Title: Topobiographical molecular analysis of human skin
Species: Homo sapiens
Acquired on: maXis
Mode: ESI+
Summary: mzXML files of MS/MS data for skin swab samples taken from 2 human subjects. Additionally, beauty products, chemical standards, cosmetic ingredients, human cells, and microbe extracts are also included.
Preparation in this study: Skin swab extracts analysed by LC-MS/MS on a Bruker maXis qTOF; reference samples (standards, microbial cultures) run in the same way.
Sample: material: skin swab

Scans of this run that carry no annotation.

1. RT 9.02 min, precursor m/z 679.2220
[677.5977,57]  [676.6010,73]  [665.4570,94]  [664.4559,390]  [663.4509,792]
[607.3821,117]  [497.2638,66]  [496.2665,96]  [495.2664,153]  [439.2001,223]
[384.1353,68]  [383.1353,247]  [366.1354,341]  [365.1339,999]  [339.1127,63]
[338.1056,117]  [337.1024,724]  [327.0788,132]  [284.2687,99]  [283.2570,94]
[261.1087,244]  [251.0493,103]

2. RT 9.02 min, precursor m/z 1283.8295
[1279.9277,20]  [1077.1521,19]  [994.9612,19]  [825.6741,23]  [809.6537,19]
[706.5117,19]  [664.5858,19]  [623.4347,120]  [622.4344,322]  [621.4302,999]
[616.4760,23]  [593.2462,19]  [572.0118,21]  [495.2793,35]  [377.2439,22]
[377.1937,19]  [365.1297,29]  [337.1086,22]  [327.1803,21]  [209.0705,19]
[164.9277,19]  [107.9614,19]

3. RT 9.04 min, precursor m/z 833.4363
[831.5804,76]  [830.5967,67]  [533.4186,59]  [519.3600,169]  [495.2528,54]
[489.3593,59]  [411.3530,61]  [400.2632,54]  [385.8025,65]  [381.2665,48]
[367.1421,89]  [366.1380,368]  [365.1336,999]  [343.1534,56]  [309.2714,65]
[297.2169,50]  [234.1768,48]  [217.0740,54]  [177.0897,69]  [175.0151,56]
[173.9850,46]  [141.1334,50]

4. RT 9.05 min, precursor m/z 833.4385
[831.6139,56]  [830.5894,37]  [829.1349,40]  [652.5811,81]  [520.3694,61]
[519.3591,83]  [441.3102,40]  [413.3642,45]  [367.1391,67]  [366.1374,253]
[365.1341,999]  [331.1883,39]  [313.2742,42]  [297.2174,44]  [215.1746,35]
[192.9425,35]  [177.0142,39]  [164.0722,59]  [161.1328,37]  [151.0739,40]
[149.0209,35]  [131.0691,44]

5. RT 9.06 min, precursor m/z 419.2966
[417.1915,112]  [405.3634,67]  [365.1387,61]  [337.2289,70]  [337.0998,73]
[303.1905,93]  [283.2636,99]  [261.1050,80]  [249.1371,70]  [172.1127,64]
[171.1314,54]  [156.1821,64]  [155.1849,67]  [150.0219,112]  [149.0224,999]
[145.1223,61]  [140.1528,80]  [139.1120,67]  [121.0256,64]  [113.1306,77]
[99.1287,73]

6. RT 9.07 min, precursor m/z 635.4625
[633.5851,159]  [633.5084,207]  [633.4355,211]  [632.5833,299]  [629.9541,135]
[627.9772,199]  [627.4763,908]  [627.3637,147]  [626.9741,999]  [480.4002,131]
[366.1340,155]  [337.1050,490]  [298.7397,247]  [291.2212,139]  [284.2652,167]
[283.2660,454]  [270.7200,175]  [233.1718,251]  [175.1324,326]  [173.1510,824]
[117.0894,366]  [115.1096,311]

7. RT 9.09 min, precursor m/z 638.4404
[636.4907,299]  [635.9900,593]  [635.4884,999]  [634.8439,30]  [630.4535,51]
[629.9542,49]  [629.4555,65]  [627.9768,63]  [627.4755,199]  [626.9723,162]
[405.3218,34]  [356.7807,30]  [337.1048,29]  [327.7556,33]  [298.7382,51]
[289.2367,44]  [233.1759,45]  [175.1294,37]  [174.1542,42]  [173.1523,222]
[117.0902,101]  [115.1092,69]

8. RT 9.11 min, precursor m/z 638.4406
[636.4893,432]  [635.9901,916]  [635.4860,999]  [629.9494,34]  [629.4459,58]
[628.4800,49]  [627.9767,46]  [627.4736,202]  [626.9734,188]  [386.3014,30]
[337.1056,41]  [328.2623,27]  [327.7574,35]  [325.1926,27]  [299.2381,49]
[289.2386,55]  [269.7166,53]  [233.1722,29]  [231.1916,59]  [173.1523,169]
[117.0893,68]  [115.1105,105]

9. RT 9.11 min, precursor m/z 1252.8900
[1099.1364,723]  [1061.8025,827]  [807.3594,896]  [700.5062,930]  [640.4489,861]
[616.4912,723]  [463.2290,723]  [461.3268,723]  [444.2195,723]  [365.1367,827]
[358.1761,723]  [321.1599,827]  [300.7790,723]  [239.0857,723]  [201.1611,930]
[195.1275,930]  [174.1532,723]  [173.1536,723]  [129.0669,792]  [117.0925,930]
[115.1109,999]  [101.0641,792]

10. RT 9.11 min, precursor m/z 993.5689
[990.6564,346]  [988.6678,299]  [883.4750,385]  [882.4877,338]  [881.4839,755]
[860.5062,212]  [735.4375,283]  [683.3955,338]  [682.3867,260]  [681.3749,999]
[536.3283,244]  [535.3225,346]  [525.3002,236]  [481.2732,433]  [337.0646,197]
[313.2343,676]  [281.1295,197]  [261.1018,283]  [223.0920,385]  [201.1081,322]
[194.0265,220]  [130.0589,205]

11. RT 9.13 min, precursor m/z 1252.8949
[797.6658,624]  [640.4484,780]  [629.4869,624]  [621.4406,905]  [574.4491,656]
[536.3940,905]  [516.0632,687]  [485.3481,780]  [460.7116,624]  [401.0913,656]
[396.9016,687]  [353.9105,624]  [340.2804,687]  [325.8045,656]  [311.2292,656]
[283.2065,624]  [259.0623,624]  [249.2028,656]  [175.1304,718]  [173.1539,999]
[161.0116,624]  [115.1131,656]

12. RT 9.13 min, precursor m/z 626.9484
[624.7875,127]  [624.4335,174]  [623.4389,241]  [618.4619,119]  [609.5575,119]
[608.5508,119]  [423.8297,195]  [411.3532,161]  [405.3070,174]  [341.2687,135]
[328.2625,165]  [298.7339,157]  [283.2595,119]  [269.7243,119]  [233.1703,178]
[231.1935,135]  [214.1528,123]  [175.1308,199]  [173.1501,999]  [117.0893,245]
[115.1180,216]  [109.0590,114]

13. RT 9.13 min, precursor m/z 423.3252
[421.3230,999]  [421.2509,387]  [365.1365,999]  [359.2038,408]  [338.1003,469]
[337.0957,612]  [315.2688,408]  [285.2645,408]  [284.2693,612]  [275.2665,428]
[229.2019,408]  [219.2076,571]  [213.2132,428]

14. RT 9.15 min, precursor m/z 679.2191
[677.6039,46]  [677.5201,34]  [676.5989,43]  [664.4480,47]  [663.4590,34]
[440.2061,33]  [383.1391,28]  [367.1380,28]  [366.1372,189]  [365.1340,999]
[340.1231,49]  [339.1083,75]  [338.1075,107]  [337.1019,543]  [301.2171,29]
[297.2846,35]  [284.2645,33]  [283.2617,161]  [261.1096,40]  [147.0760,29]
[108.0855,30]  [95.0853,30]

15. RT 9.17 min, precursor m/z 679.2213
[677.6164,95]  [676.6068,110]  [675.6155,32]  [663.4440,32]  [571.4572,34]
[477.3764,45]  [441.2919,32]  [367.1348,34]  [366.1362,285]  [365.1943,36]
[365.1340,999]  [362.2406,30]  [339.1111,30]  [338.1044,141]  [337.1021,642]
[297.2785,36]  [284.2681,51]  [283.2619,71]  [269.2405,59]  [255.2287,66]
[244.2009,32]  [128.9520,31]

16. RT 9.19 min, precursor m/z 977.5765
[973.6968,555]  [822.2901,426]  [759.4938,537]  [759.2989,426]  [706.4453,574]
[642.3517,426]  [641.3102,999]  [635.5221,426]  [537.4235,444]  [495.2455,629]
[455.9573,444]  [380.2310,463]  [369.1401,444]  [365.1283,685]  [338.3069,555]
[337.3030,833]  [273.1660,722]  [170.0608,481]  [149.0985,463]  [133.0016,611]
[127.1115,555]  [123.1110,426]

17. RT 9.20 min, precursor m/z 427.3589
[425.2779,54]  [310.2814,301]  [309.2760,999]  [309.2259,49]  [301.0819,52]
[281.1356,59]  [266.2495,86]  [265.2481,89]  [247.2418,54]  [247.2042,57]
[215.1712,47]  [207.1974,52]  [169.0923,47]  [163.1286,57]  [155.1053,52]
[145.1183,168]  [145.0573,57]  [125.1243,62]  [107.0789,54]  [106.9535,52]
[105.0671,49]  [95.0831,72]

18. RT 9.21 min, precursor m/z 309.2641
[307.1458,838]  [307.0935,709]  [267.1855,644]  [223.0936,838]  [202.1234,999]
[191.1375,741]  [147.0781,612]  [121.1051,709]  [111.1115,677]  [97.0767,805]
[89.0613,644]  [75.1070,644]

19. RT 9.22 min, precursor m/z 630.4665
[628.4823,86]  [615.4745,119]  [614.4703,383]  [613.4641,605]  [488.3199,88]
[487.3246,144]  [469.3101,164]  [433.3395,131]  [365.1327,106]  [342.2689,361]
[341.2670,999]  [329.1687,88]  [284.2601,114]  [283.2622,737]  [281.2426,164]
[255.1930,93]  [215.1247,237]  [173.1498,103]  [151.1521,81]  [129.0526,270]
[111.0425,209]  [101.0573,114]

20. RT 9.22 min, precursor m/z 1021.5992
[1019.7435,438]  [1018.6925,877]  [1017.6893,894]  [896.5040,789]  [895.4976,999]
[749.4396,684]  [695.3963,859]  [677.3529,403]  [495.2951,456]  [482.0253,473]
[462.2623,456]  [423.1935,491]  [401.2146,561]  [365.1389,578]  [357.2886,421]
[354.1913,386]  [337.1001,386]  [307.2752,438]  [288.9231,403]  [201.1075,386]
[129.0501,438]  [105.0684,403]

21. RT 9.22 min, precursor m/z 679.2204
[677.6174,98]  [677.5253,37]  [677.4691,42]  [676.6090,172]  [664.4635,40]
[663.4629,59]  [443.8508,42]  [371.2519,34]  [367.1379,98]  [366.1381,333]
[365.1335,999]  [338.1092,146]  [337.1029,768]  [305.8619,37]  [284.2654,64]
[283.2624,189]  [269.2399,56]  [226.2349,33]  [171.1178,56]  [142.1202,33]
[141.1170,38]  [111.0790,34]

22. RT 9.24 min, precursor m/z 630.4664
[628.4549,34]  [627.4783,37]  [614.4667,171]  [613.5534,32]  [613.4650,374]
[561.4487,41]  [488.3202,49]  [487.3214,130]  [469.3134,59]  [433.3452,37]
[359.2747,59]  [342.2687,186]  [341.2659,999]  [285.2679,39]  [284.2645,94]
[283.2617,250]  [256.2001,37]  [255.1938,174]  [215.1252,56]  [129.0544,86]
[111.0421,58]  [101.0573,37]

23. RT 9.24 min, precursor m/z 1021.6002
[1019.6943,529]  [1018.7311,627]  [1017.6843,803]  [905.5201,470]  [896.5026,999]
[895.4932,843]  [853.7130,470]  [749.4514,882]  [696.3920,568]  [695.3978,705]
[647.4106,451]  [574.4111,470]  [550.3343,607]  [549.3347,921]  [533.3915,451]
[393.8419,510]  [365.1392,843]  [301.1996,490]  [289.1359,470]  [153.0572,451]
[145.1054,431]  [123.9419,451]

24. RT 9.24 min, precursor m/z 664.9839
[662.5703,197]  [662.1691,212]  [661.4597,235]  [656.4913,447]  [655.9937,394]
[633.5189,197]  [603.5042,212]  [385.7989,310]  [379.2895,204]  [367.1362,310]
[365.1337,999]  [364.9959,189]  [337.1040,469]  [325.2027,424]  [311.2878,310]
[295.1881,219]  [279.1626,189]  [237.1068,189]  [231.1941,235]  [174.1531,212]
[173.1520,575]  [117.0881,431]

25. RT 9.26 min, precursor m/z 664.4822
[662.4932,294]  [661.6104,395]  [661.5185,361]  [658.4683,378]  [657.0034,344]
[656.4976,395]  [655.9955,420]  [600.4682,235]  [580.4538,311]  [521.6873,277]
[504.3687,269]  [495.2481,302]  [366.1341,386]  [365.1331,999]  [337.0958,294]
[298.7337,227]  [285.2608,227]  [255.1601,227]  [173.1532,562]  [141.1144,260]
[123.1153,227]  [115.1090,311]

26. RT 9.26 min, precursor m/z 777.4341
[775.5729,951]  [775.0392,403]  [638.3513,403]  [637.2979,548]  [498.1460,483]
[457.1038,435]  [417.1847,999]  [399.1763,709]  [378.2031,967]  [376.8497,403]
[365.1341,854]  [339.3125,435]  [336.9763,403]  [327.1096,645]  [299.0706,661]
[265.0191,403]  [255.2268,403]  [178.1000,483]  [177.0912,419]  [175.0082,516]
[107.9613,419]  [105.0315,886]

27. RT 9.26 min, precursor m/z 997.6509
[995.7998,222]  [995.7444,259]  [993.7235,546]  [992.7379,268]  [707.4785,240]
[685.4581,851]  [635.4446,268]  [587.3525,213]  [575.4734,213]  [561.4345,296]
[409.2546,213]  [375.2613,222]  [367.1447,222]  [338.1050,222]  [337.1012,999]
[335.2157,657]  [317.2024,222]  [270.2458,250]  [239.0883,240]  [165.0833,222]
[109.1004,231]  [107.0522,240]

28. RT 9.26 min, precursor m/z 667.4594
[665.5651,132]  [665.5082,554]  [665.0065,648]  [664.5096,999]  [658.9792,87]
[658.4664,64]  [656.4941,174]  [655.9938,264]  [429.2657,73]  [368.2592,66]
[366.1390,78]  [365.1356,262]  [347.2801,64]  [337.1058,68]  [298.7475,68]
[270.2151,71]  [231.1905,115]  [228.1764,64]  [173.1496,177]  [157.1174,61]
[117.0900,139]  [115.1081,151]

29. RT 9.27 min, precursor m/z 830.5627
[828.6277,546]  [828.1285,720]  [827.5056,613]  [826.6652,453]  [814.5685,626]
[709.3986,586]  [689.4772,320]  [669.4034,453]  [563.3491,493]  [541.3880,440]
[525.2581,320]  [365.1349,520]  [329.2619,333]  [315.2826,333]  [283.2597,453]
[219.2087,320]  [173.1602,360]  [159.1399,346]  [129.0518,999]  [111.0406,546]
[105.0315,333]  [101.0579,573]

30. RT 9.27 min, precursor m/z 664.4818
[662.5651,204]  [662.4810,192]  [661.5367,187]  [661.5078,225]  [661.0233,200]
[660.5173,196]  [658.9689,204]  [658.4717,279]  [656.9944,516]  [656.4938,807]
[655.9959,853]  [369.2584,196]  [365.1344,845]  [325.1909,283]  [298.7353,200]
[289.2338,221]  [269.2459,208]  [231.1918,216]  [175.1304,208]  [173.1501,999]
[115.1114,737]  [115.0736,192]

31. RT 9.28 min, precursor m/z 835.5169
[833.5328,591]  [831.5955,549]  [709.4095,999]  [698.4546,366]  [563.3506,394]
[495.2980,450]  [482.3610,338]  [411.2362,380]  [366.1377,464]  [365.1317,914]
[338.1016,985]  [337.1030,717]  [309.2755,957]  [281.2377,549]  [272.1974,338]
[269.7168,352]  [222.1445,366]  [155.1079,394]  [152.0797,366]  [149.0936,338]
[141.1169,436]  [111.0417,380]

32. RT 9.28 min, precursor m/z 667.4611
[665.8799,30]  [665.5106,527]  [665.1176,33]  [665.0087,999]  [664.5081,708]
[664.2782,39]  [663.5497,50]  [659.4830,49]  [656.9883,35]  [656.4914,97]
[655.9911,137]  [543.3749,40]  [371.2377,28]  [365.1318,116]  [353.0711,28]
[311.2151,30]  [233.1697,60]  [231.1927,37]  [173.1504,119]  [137.1048,28]
[117.0884,53]  [115.1101,137]

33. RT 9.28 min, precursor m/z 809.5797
[806.5474,94]  [805.5499,180]  [804.0797,84]  [704.6685,97]  [702.5327,84]
[669.7827,97]  [590.5036,94]  [562.4517,90]  [499.3387,87]  [379.2816,80]
[366.1408,304]  [365.1339,999]  [338.1149,110]  [337.1019,217]  [283.2610,698]
[261.1046,97]  [235.2429,87]  [233.1729,127]  [231.1949,107]  [173.1525,194]
[117.0913,164]  [115.1105,314]

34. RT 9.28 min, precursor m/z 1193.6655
[1190.7351,470]  [1188.7460,529]  [935.5320,744]  [884.4705,451]  [798.6878,470]
[736.4312,529]  [735.4263,705]  [681.3834,822]  [596.4027,451]  [570.2556,431]
[569.2502,509]  [563.4354,431]  [471.2086,509]  [411.2725,509]  [401.1628,470]
[343.2197,431]  [314.2317,451]  [313.2661,431]  [313.2313,999]  [284.2713,490]
[201.1081,509]  [129.0464,451]

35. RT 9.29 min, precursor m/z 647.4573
[645.5831,317]  [644.5768,160]  [615.4937,111]  [562.4570,179]  [561.4448,133]
[395.3622,118]  [389.2271,92]  [366.1475,111]  [341.2675,92]  [338.1089,145]
[337.1005,999]  [315.1169,126]  [313.3195,107]  [284.8717,111]  [283.2610,126]
[281.2422,141]  [255.2363,126]  [253.2139,103]  [177.1198,103]  [173.1490,103]
[149.0596,149]  [107.0872,99]

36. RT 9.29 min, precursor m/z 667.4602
[665.5118,311]  [665.0098,848]  [664.5071,999]  [663.5581,25]  [663.5454,21]
[658.9667,31]  [658.4744,29]  [657.0034,48]  [656.4974,103]  [655.9952,110]
[365.1324,46]  [325.1975,22]  [301.2133,24]  [298.7383,36]  [291.2137,20]
[269.7233,27]  [233.1731,36]  [231.1946,53]  [214.1526,18]  [173.1523,106]
[117.0902,41]  [115.1113,61]

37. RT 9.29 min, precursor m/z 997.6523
[995.7373,177]  [994.7429,101]  [993.7354,512]  [992.7353,130]  [687.4780,314]
[686.4667,649]  [685.4633,999]  [561.4456,90]  [429.3313,155]  [377.2556,90]
[375.2437,346]  [337.1019,126]  [336.2209,123]  [335.2143,386]  [295.2253,123]
[283.2580,112]  [277.2122,94]  [235.1790,101]  [177.1278,101]  [141.1232,144]
[131.0849,90]  [115.0545,108]

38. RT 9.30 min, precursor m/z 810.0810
[808.5255,104]  [807.5262,212]  [806.7125,116]  [806.6702,160]  [806.5456,156]
[769.1315,120]  [470.3418,104]  [366.1382,316]  [365.1308,999]  [341.2654,116]
[337.1047,352]  [327.2920,124]  [284.2692,140]  [283.2603,508]  [233.1741,148]
[231.1938,136]  [203.1623,100]  [201.1130,148]  [184.0742,112]  [174.1557,116]
[173.1522,276]  [115.1114,156]

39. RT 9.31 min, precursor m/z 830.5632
[828.6349,561]  [828.1375,578]  [827.6975,263]  [826.1554,298]  [814.5807,614]
[813.5800,675]  [709.4127,710]  [688.4171,342]  [687.4301,359]  [669.4222,272]
[572.3731,272]  [563.3519,263]  [541.3684,990]  [495.2962,482]  [415.2319,456]
[365.1331,850]  [341.2661,841]  [337.0984,403]  [327.2532,324]  [255.1937,421]
[129.0521,693]  [111.0403,999]

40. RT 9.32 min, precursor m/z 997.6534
[995.7726,203]  [841.5397,236]  [835.5695,195]  [687.4611,203]  [686.4686,414]
[685.4586,999]  [684.5636,195]  [645.4692,284]  [573.3276,195]  [534.3789,203]
[401.2305,219]  [376.2482,227]  [375.2495,244]  [343.1726,244]  [337.1022,227]
[336.2173,309]  [335.2163,382]  [289.2304,203]  [278.2227,260]  [271.1488,203]
[237.1495,236]  [141.0885,227]

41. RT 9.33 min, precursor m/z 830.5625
[828.6362,500]  [828.1207,587]  [826.6558,304]  [815.5801,304]  [814.5756,560]
[813.5696,695]  [709.4083,614]  [687.4271,324]  [563.3551,324]  [542.3678,567]
[541.3704,999]  [495.2925,425]  [365.1329,870]  [342.2664,492]  [341.2647,668]
[290.2353,256]  [269.1729,277]  [255.1870,270]  [201.1121,290]  [129.0524,790]
[111.0409,513]  [101.0592,331]

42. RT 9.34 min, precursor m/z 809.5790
[807.5690,76]  [806.6625,94]  [806.4852,73]  [805.6937,83]  [646.5464,68]
[503.3557,89]  [366.1383,162]  [365.1333,716]  [345.1974,66]  [341.2618,66]
[337.1006,101]  [311.2710,71]  [284.2607,131]  [283.2600,999]  [281.2427,86]
[239.1406,76]  [231.1892,159]  [173.1529,253]  [163.0791,131]  [130.1599,68]
[117.0898,91]  [115.1108,124]

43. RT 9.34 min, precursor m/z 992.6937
[685.4619,999]  [665.4568,254]  [663.4763,236]  [648.4688,301]  [627.4512,254]
[545.3914,226]  [515.3795,311]  [430.3209,226]  [391.2495,236]  [373.3573,245]
[369.2609,358]  [365.1281,481]  [335.2168,744]  [333.2363,330]  [295.2273,509]
[283.2697,292]  [277.2135,292]  [149.1338,226]  [142.1650,245]  [133.0986,301]
[122.1048,236]  [107.0868,330]

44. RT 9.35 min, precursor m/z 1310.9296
[1308.9276,964]  [1293.9541,792]  [1193.7971,964]  [1146.7278,827]  [845.6047,999]
[685.4792,827]  [675.4780,896]  [655.0458,861]  [635.4340,724]  [604.5189,792]
[601.4296,724]  [587.4974,758]  [277.2159,724]  [271.1946,724]  [255.9293,724]
[232.2216,827]  [219.1176,792]  [173.1471,724]  [173.0553,792]  [117.1193,896]
[115.0736,724]  [107.9643,758]

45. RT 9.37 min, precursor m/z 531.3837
[377.1813,348]  [346.2083,196]  [345.2076,961]  [337.1146,141]  [329.1907,174]
[321.2243,136]  [291.1950,304]  [291.1649,141]  [281.2364,179]  [275.1779,190]
[273.1872,907]  [262.2456,125]  [245.2457,223]  [241.2180,147]  [169.1914,266]
[123.0104,478]  [111.1156,239]  [107.0155,271]  [106.0028,152]  [104.9997,999]
[101.9636,130]  [95.0911,125]

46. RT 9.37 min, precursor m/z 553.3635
[551.4415,803]  [535.4945,500]  [534.4836,999]  [522.4792,428]  [509.5450,392]
[337.1065,357]  [314.1852,535]  [313.1790,945]  [309.1848,428]  [308.2940,410]
[298.3189,357]  [285.2396,714]  [284.2921,375]  [281.2597,482]  [279.1000,392]
[278.2886,375]  [267.1928,375]  [250.2363,375]  [233.2200,375]  [209.1630,410]
[193.1222,357]  [158.1038,410]

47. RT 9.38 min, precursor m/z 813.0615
[811.1204,264]  [810.6906,78]  [810.6175,669]  [810.3188,70]  [810.1179,999]
[809.6835,168]  [809.6105,472]  [801.6039,82]  [561.4532,94]  [369.2602,76]
[365.1321,515]  [362.1590,72]  [337.1010,98]  [323.1139,78]  [289.2378,76]
[284.2643,136]  [283.2661,132]  [269.7174,78]  [233.1725,74]  [175.1344,82]
[173.1503,214]  [115.1103,78]

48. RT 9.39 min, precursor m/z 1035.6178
[1033.6799,999]  [1032.7744,268]  [1032.7083,425]  [1032.2975,277]  [1031.8003,351]
[909.5160,453]  [763.4600,305]  [695.3948,268]  [687.4730,287]  [657.0338,259]
[583.2709,398]  [550.3540,277]  [531.4031,481]  [509.3040,379]  [495.2957,287]
[493.4391,240]  [441.3712,240]  [365.1292,546]  [337.1090,287]  [298.2848,240]
[165.9254,250]  [111.0406,250]

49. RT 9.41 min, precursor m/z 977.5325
[974.7378,223]  [838.4134,242]  [633.4313,292]  [618.2988,329]  [617.2858,856]
[601.2835,236]  [600.2839,211]  [599.2826,999]  [578.3018,279]  [577.3013,199]
[527.2257,298]  [484.2236,261]  [483.2267,192]  [469.3342,248]  [365.1312,217]
[345.1233,186]  [309.2709,205]  [283.2570,242]  [219.1356,223]  [177.0866,372]
[175.0122,261]  [111.0394,211]

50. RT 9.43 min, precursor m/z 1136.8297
[1134.8591,55]  [601.4416,67]  [511.4940,40]  [429.8516,44]  [365.1309,64]
[353.2303,40]  [337.1047,67]  [335.2874,60]  [323.0188,40]  [317.1776,51]
[311.2505,46]  [310.2791,239]  [309.2765,999]  [308.2623,42]  [307.2718,47]
[295.2600,44]  [285.2311,46]  [211.0879,42]  [137.1329,42]  [123.1177,47]
[95.0852,80]  [93.0691,38]

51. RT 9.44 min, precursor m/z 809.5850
[807.6787,184]  [807.6163,184]  [807.5774,155]  [806.6888,148]  [806.6437,113]
[801.6161,193]  [793.6171,103]  [537.4768,103]  [535.4768,103]  [365.1332,425]
[337.1012,119]  [307.2606,155]  [284.2617,187]  [283.2606,999]  [267.1632,103]
[233.1740,206]  [231.1920,219]  [221.1339,113]  [173.1519,348]  [123.0405,126]
[117.0895,206]  [115.1114,355]

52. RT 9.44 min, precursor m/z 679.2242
[677.4874,50]  [676.6080,42]  [676.5254,52]  [675.5148,52]  [663.4630,54]
[477.3094,38]  [426.3877,41]  [414.8163,42]  [367.1383,103]  [366.1352,293]
[365.1330,999]  [338.1076,214]  [337.1028,713]  [322.2544,35]  [299.2292,35]
[298.7307,36]  [284.2636,49]  [280.1667,35]  [272.1927,38]  [261.1498,36]
[182.1184,38]  [175.1313,50]

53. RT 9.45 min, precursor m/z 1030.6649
[909.5197,999]  [765.6068,296]  [763.4636,428]  [745.5020,263]  [709.4104,406]
[615.3341,274]  [540.4492,274]  [421.1531,318]  [365.1313,329]  [341.2658,659]
[338.1091,373]  [337.1102,307]  [327.2524,274]  [315.1595,274]  [269.1654,494]
[221.0792,274]  [201.1106,307]  [175.1410,263]  [155.1129,285]  [132.9833,263]
[129.0523,648]  [111.0446,351]

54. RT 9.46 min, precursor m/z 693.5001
[691.5821,666]  [691.5316,555]  [691.4816,604]  [690.5809,518]  [689.7599,394]
[689.5088,345]  [687.9926,555]  [686.0210,481]  [685.0165,666]  [605.4680,370]
[561.4527,431]  [549.4460,518]  [381.1044,653]  [365.1349,690]  [355.2844,407]
[337.1067,493]  [297.2839,431]  [283.2567,629]  [255.2318,949]  [173.1498,999]
[117.0914,481]  [101.0980,370]

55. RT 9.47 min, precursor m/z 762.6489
[760.6639,91]  [760.5704,103]  [758.5350,94]  [509.4812,75]  [503.3875,84]
[446.2915,72]  [422.2422,81]  [421.2323,87]  [383.3643,75]  [366.1321,134]
[365.1352,81]  [325.2270,81]  [314.3164,87]  [289.1020,75]  [284.2642,144]
[283.2607,999]  [268.1519,103]  [257.1873,75]  [214.1461,81]  [173.0999,72]
[109.1005,103]  [93.0662,78]

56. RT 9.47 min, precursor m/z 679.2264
[677.5780,31]  [677.4916,41]  [676.5979,30]  [676.5497,37]  [675.5037,59]
[642.5885,24]  [367.1407,119]  [366.1381,276]  [365.2428,23]  [365.1336,999]
[357.2095,23]  [356.7793,23]  [339.1088,58]  [338.1059,136]  [337.1611,34]
[337.1022,522]  [283.2604,26]  [207.1203,24]  [183.1340,25]  [173.1470,23]
[131.0826,24]  [115.0758,40]

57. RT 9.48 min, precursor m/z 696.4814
[694.5312,481]  [694.0333,931]  [693.5257,999]  [688.0010,58]  [686.0214,82]
[685.5164,137]  [685.0217,72]  [679.4506,58]  [635.5167,85]  [610.4482,48]
[562.4421,50]  [381.1093,85]  [349.2603,48]  [309.2751,48]  [301.9209,43]
[233.1722,97]  [232.1988,63]  [231.1879,57]  [175.1329,43]  [173.1532,190]
[117.0895,162]  [115.1095,105]

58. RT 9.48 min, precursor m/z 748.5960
[746.6527,535]  [746.5889,518]  [746.5150,446]  [731.6013,535]  [501.9073,428]
[499.8472,500]  [489.3330,500]  [364.2401,500]  [345.2086,446]  [342.9185,446]
[311.2915,518]  [310.2758,696]  [309.2768,678]  [292.0809,482]  [282.2462,732]
[281.2534,999]  [221.1411,535]  [214.1518,428]  [213.1828,428]  [165.0936,571]
[121.0977,464]  [101.0620,446]

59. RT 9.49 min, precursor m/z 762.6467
[758.5204,53]  [727.5968,53]  [591.3879,58]  [522.4553,51]  [366.1345,69]
[338.0957,69]  [327.7594,51]  [307.2609,76]  [287.0861,49]  [284.2664,102]
[283.2609,999]  [272.7060,51]  [255.2286,51]  [232.1822,58]  [231.1987,49]
[185.1302,51]  [151.0908,49]  [135.0985,49]  [109.0983,49]  [97.1002,51]
[97.0669,53]  [94.0739,53]

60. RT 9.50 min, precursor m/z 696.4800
[694.5313,360]  [694.4651,31]  [694.0303,999]  [693.7546,20]  [693.5287,884]
[687.9906,20]  [687.4894,33]  [686.5261,20]  [686.0217,73]  [685.5137,62]
[685.0173,56]  [309.2781,54]  [299.2427,20]  [298.7400,34]  [289.2346,36]
[270.2209,21]  [233.1702,52]  [231.1924,33]  [173.1512,108]  [117.0887,30]
[115.1096,65]  [115.0736,20]
